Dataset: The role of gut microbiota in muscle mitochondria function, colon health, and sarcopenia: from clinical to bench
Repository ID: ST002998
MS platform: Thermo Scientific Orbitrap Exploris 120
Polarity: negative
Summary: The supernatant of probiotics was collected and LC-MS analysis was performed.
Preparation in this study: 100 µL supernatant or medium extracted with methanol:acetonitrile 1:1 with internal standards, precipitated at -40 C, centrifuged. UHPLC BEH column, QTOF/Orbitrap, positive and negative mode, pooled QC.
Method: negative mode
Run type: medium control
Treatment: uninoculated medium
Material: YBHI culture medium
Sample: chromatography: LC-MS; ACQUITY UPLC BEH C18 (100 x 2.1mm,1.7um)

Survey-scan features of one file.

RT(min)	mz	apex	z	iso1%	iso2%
4.26	443.1	3.3e5	-	-	-
4.26	228.1	3.2e5	-	-	-
4.26	289.1	2.6e5	-	-	-
4.26	455.7	2.6e5	-	-	-
4.26	329.0	2.3e5	-	-	-
4.26	775.3	2.1e5	1	61	-
4.26	642.3	1.8e5	1	47	-
4.26	775.8	1.8e5	-	-	-
4.26	456.2	1.5e5	-	-	-
4.28	361.1	1.9e6	-	-	-
4.28	383.0	1.4e6	1	15	-
4.28	347.2	1.1e6	-	-	-
4.28	510.2	7.3e5	1	16	-
4.28	715.3	6.4e5	1	34	-
4.28	357.1	6.3e5	-	-	-
4.28	219.1	4.9e5	-	-	-
4.28	510.7	4.1e5	-	-	-
4.28	256.1	3.6e5	-	-	-
4.28	357.6	2.2e5	-	-	-
4.28	407.7	1.9e5	-	-	-
4.29	273.1	1.3e6	-	-	-
4.29	175.0	1.2e6	-	-	-
4.29	884.4	1.2e6	1	36	10
4.29	308.6	1.0e6	-	-	-
4.29	401.1	1.0e6	-	-	-
4.29	341.1	9.5e5	1	13	-
4.29	501.2	8.6e5	-	-	-
4.29	287.1	8.2e5	-	-	-
4.29	201.0	6.0e5	-	-	-
4.29	218.0	5.6e5	-	-	-
4.29	233.0	4.0e5	-	-	-
4.29	422.1	3.9e5	1	14	-
4.29	381.1	3.7e5	-	-	-
4.29	309.1	3.7e5	1	33	-
4.29	652.1	3.6e5	-	-	-
4.29	495.7	3.2e5	-	-	-
4.29	325.5	2.9e5	-	-	-
4.29	329.1	2.7e5	-	-	-
4.29	157.0	2.6e5	-	-	-
4.29	683.3	2.4e5	-	-	-
4.29	269.1	2.0e5	-	-	-
4.29	369.0	1.8e5	-	-	-
4.29	366.1	1.6e5	-	-	-
4.30	442.2	1.5e6	-	-	-
4.30	403.6	8.2e5	-	-	-
4.30	257.1	7.0e5	-	-	-
4.30	131.0	6.9e5	-	-	-
4.30	199.0	6.8e5	-	-	-
4.30	808.3	6.1e5	1	48	-
4.30	332.1	5.1e5	-	-	-
4.30	372.1	3.8e5	-	-	-
4.30	242.1	3.0e5	-	-	-
4.30	522.2	3.0e5	-	-	-
4.30	426.1	2.2e5	-	-	-
4.30	396.1	1.9e5	-	-	-
4.31	567.3	2.6e6	-	-	-
4.31	354.1	1.0e6	-	-	-
4.31	293.0	6.7e5	-	-	-
4.31	489.1	5.3e5	-	-	-
4.31	602.2	4.6e5	1	27	-
4.31	374.1	3.1e5	-	-	-
4.31	720.3	3.0e5	-	-	-
4.31	637.3	2.8e5	-	-	-
4.31	707.3	2.6e5	-	-	-
4.31	647.3	2.4e5	-	-	-
4.31	1134.5	2.2e5	-	-	-
4.31	409.0	1.9e5	-	-	-
4.31	614.3	1.8e5	-	-	-
4.32	459.1	1.2e6	-	-	-
4.32	1094.5	9.7e5	1	59	-
4.32	376.1	8.0e5	1	40	-
4.32	856.4	7.6e5	1	53	-
4.32	427.7	4.6e5	-	-	-
4.32	411.7	4.3e5	-	-	-
4.32	601.8	3.8e5	-	-	-
4.32	473.2	3.7e5	-	-	-
4.32	540.3	3.1e5	-	-	-
4.32	702.3	2.5e5	-	-	-
4.32	374.7	2.4e5	-	-	-
4.32	705.3	1.7e5	-	-	-
4.32	359.7	1.6e5	-	-	-
4.32	639.3	1.6e5	-	-	-
4.32	412.2	1.6e5	-	-	-
4.33	346.1	2.6e6	-	-	-
4.33	604.2	2.5e6	1	26	-
4.33	348.1	1.1e6	-	-	-
4.33	301.6	1.0e6	-	-	-
4.33	457.5	9.1e5	-	-	-
4.33	330.1	8.4e5	-	-	-
4.33	302.1	8.0e5	-	-	-
4.33	187.0	7.0e5	-	-	-
4.33	557.2	5.9e5	-	-	-
4.33	632.2	5.0e5	-	-	-
4.33	368.1	5.0e5	-	-	-
4.33	125.0	4.9e5	-	-	-
4.33	750.3	3.5e5	1	43	-
4.33	444.2	3.4e5	-	-	-
4.33	661.3	3.1e5	-	-	-
4.33	572.2	2.8e5	-	-	-
4.33	540.8	2.8e5	-	-	-
